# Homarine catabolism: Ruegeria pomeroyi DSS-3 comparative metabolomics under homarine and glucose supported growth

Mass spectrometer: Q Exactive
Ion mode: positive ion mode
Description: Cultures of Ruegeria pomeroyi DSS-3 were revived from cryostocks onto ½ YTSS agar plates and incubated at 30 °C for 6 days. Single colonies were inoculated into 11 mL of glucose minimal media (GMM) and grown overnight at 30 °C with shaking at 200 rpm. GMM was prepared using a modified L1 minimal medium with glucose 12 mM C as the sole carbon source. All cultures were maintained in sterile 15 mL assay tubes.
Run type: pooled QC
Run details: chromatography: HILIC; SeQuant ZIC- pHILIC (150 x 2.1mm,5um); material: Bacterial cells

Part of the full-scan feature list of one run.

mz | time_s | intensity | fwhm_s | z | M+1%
236.8985 | 992 | 1.3e4 | 137 | - | -
136.9498 | 994 | 2.9e4 | 12 | - | -
353.9052 | 994 | 1.3e4 | 118 | - | -
164.9299 | 995 | 3.4e4 | 154 | - | -
857.2689 | 995 | 2.1e4 | 17 | - | -
73.0404 | 998 | 6.2e4 | 134 | - | -
201.1023 | 998 | 1.8e4 | 26 | - | -
76.0400 | 998 | 1.3e4 | 70 | - | -
147.0996 | 999 | 1.1e5 | 116 | - | -
131.1180 | 1001 | 1.8e4 | 192 | - | -
218.8956 | 1003 | 3.0e4 | 153 | - | -
61.0422 | 1003 | 1.9e4 | 82 | - | -
250.8917 | 1003 | 1.9e4 | 149 | - | -
195.0653 | 1005 | 1.4e4 | 80 | - | -
166.1356 | 1007 | 4.2e4 | 99 | - | -
214.1802 | 1008 | 1.5e4 | 82 | - | -
164.1262 | 1009 | 3.1e4 | 99 | - | -
124.0413 | 1009 | 1.9e4 | 72 | - | -
160.9014 | 1012 | 3.0e4 | 161 | - | -
219.9296 | 1013 | 1.7e4 | 64 | - | -
452.8807 | 1013 | 1.6e4 | 100 | - | -
106.0529 | 1013 | 1.5e4 | 71 | - | -
654.2248 | 1014 | 1.6e4 | 15 | - | -
166.1390 | 1014 | 1.3e4 | 65 | - | -
204.1343 | 1015 | 1.7e4 | 21 | - | -
351.9373 | 1018 | 1.3e4 | 139 | - | -
169.0860 | 1018 | 1.3e4 | 91 | - | -
218.1498 | 1020 | 7.4e4 | 24 | - | -
274.8938 | 1023 | 1.6e4 | 109 | - | -
240.1318 | 1023 | 1.6e4 | 29 | - | -
268.8934 | 1025 | 2.8e4 | 145 | - | -
106.9719 | 1027 | 1.3e4 | 79 | - | -
136.9498 | 1031 | 3.9e4 | 64 | - | -
85.0402 | 1036 | 1.5e4 | 29 | - | -
112.0621 | 1037 | 7.2e4 | 17 | - | -
70.0659 | 1037 | 5.9e4 | 26 | - | -
277.0979 | 1037 | 2.3e4 | 20 | - | -
96.0561 | 1038 | 3.0e4 | 14 | - | -
120.0558 | 1038 | 2.2e4 | 12 | - | -
420.3318 | 1038 | 1.7e4 | 322 | - | -
86.0970 | 1038 | 1.7e4 | 33 | - | -
133.0972 | 1039 | 8.1e4 | 30 | - | -
120.9725 | 1039 | 2.3e4 | 139 | - | -
97.0514 | 1040 | 1.3e4 | 22 | - | -
212.1436 | 1042 | 1.5e4 | 167 | - | -
153.9578 | 1042 | 1.3e4 | 100 | - | -
150.1126 | 1042 | 1.3e4 | 148 | - | -
141.0659 | 1042 | 1.3e4 | 108 | - | -
137.0710 | 1042 | 1.3e4 | 27 | - | -
100.0761 | 1043 | 1.1e5 | 69 | - | -
333.0554 | 1043 | 1.6e4 | 22 | - | -
96.0813 | 1043 | 1.3e4 | 46 | - | -
186.9441 | 1045 | 2.2e4 | 145 | - | -
155.1179 | 1046 | 1.6e4 | 63 | - | -
116.0709 | 1047 | 6.0e4 | 42 | - | -
149.1122 | 1048 | 1.7e4 | 105 | - | -
141.0471 | 1048 | 1.3e4 | 151 | - | -
73.0403 | 1052 | 6.7e4 | 53 | - | -
420.8771 | 1052 | 1.4e4 | 24 | - | -
478.8650 | 1055 | 2.2e4 | 74 | - | -
124.0414 | 1056 | 2.1e4 | 17 | - | -
144.1020 | 1058 | 1.4e4 | 26 | - | -
479.8621 | 1059 | 1.4e4 | 144 | - | -
97.0765 | 1060 | 1.2e5 | 4 | - | -
85.0766 | 1060 | 8.6e4 | 4 | - | -
91.0507 | 1060 | 7.7e4 | 5 | - | -
148.0604 | 1060 | 7.5e4 | 4 | - | -
103.0870 | 1060 | 7.1e4 | 4 | - | -
89.0715 | 1060 | 7.0e4 | 4 | - | -
102.0666 | 1060 | 6.8e4 | 4 | - | -
69.0455 | 1060 | 6.8e4 | 4 | - | -
117.0662 | 1060 | 5.3e4 | 6 | - | -
117.1138 | 1060 | 4.8e4 | 15 | - | -
126.1027 | 1060 | 4.6e4 | 5 | - | -
76.0764 | 1060 | 4.0e4 | 5 | - | -
89.0351 | 1060 | 3.9e4 | 4 | - | -
100.0510 | 1060 | 3.8e4 | 5 | - | -
124.0871 | 1060 | 3.8e4 | 273 | - | -
115.0869 | 1060 | 3.7e4 | 4 | - | -
117.1025 | 1060 | 3.7e4 | 5 | - | -
111.0920 | 1060 | 3.5e4 | 4 | - | -
286.2488 | 1060 | 3.3e4 | 246 | - | -
100.0874 | 1060 | 2.9e4 | 6 | - | -
262.8880 | 1060 | 2.6e4 | 7 | - | -
128.0820 | 1060 | 2.5e4 | 7 | - | -
145.0971 | 1060 | 2.0e4 | 6 | - | -
99.0922 | 1060 | 2.0e4 | 5 | - | -
270.1481 | 1060 | 2.0e4 | 20 | - | -
180.1091 | 1060 | 2.0e4 | 5 | - | -
129.1024 | 1060 | 1.9e4 | 8 | - | -
257.9325 | 1060 | 1.8e4 | 4 | - | -
132.0770 | 1060 | 1.8e4 | 3 | - | -
167.1067 | 1060 | 1.7e4 | 46 | - | -
154.0976 | 1060 | 1.6e4 | 7 | - | -
143.0816 | 1060 | 1.6e4 | 11 | - | -
170.0924 | 1060 | 1.6e4 | 7 | - | -
130.9666 | 1060 | 1.6e4 | 6 | - | -
92.0711 | 1060 | 1.4e4 | 110 | - | -
139.0866 | 1060 | 1.4e4 | 98 | - | -
224.9791 | 1060 | 1.3e4 | 16 | - | -
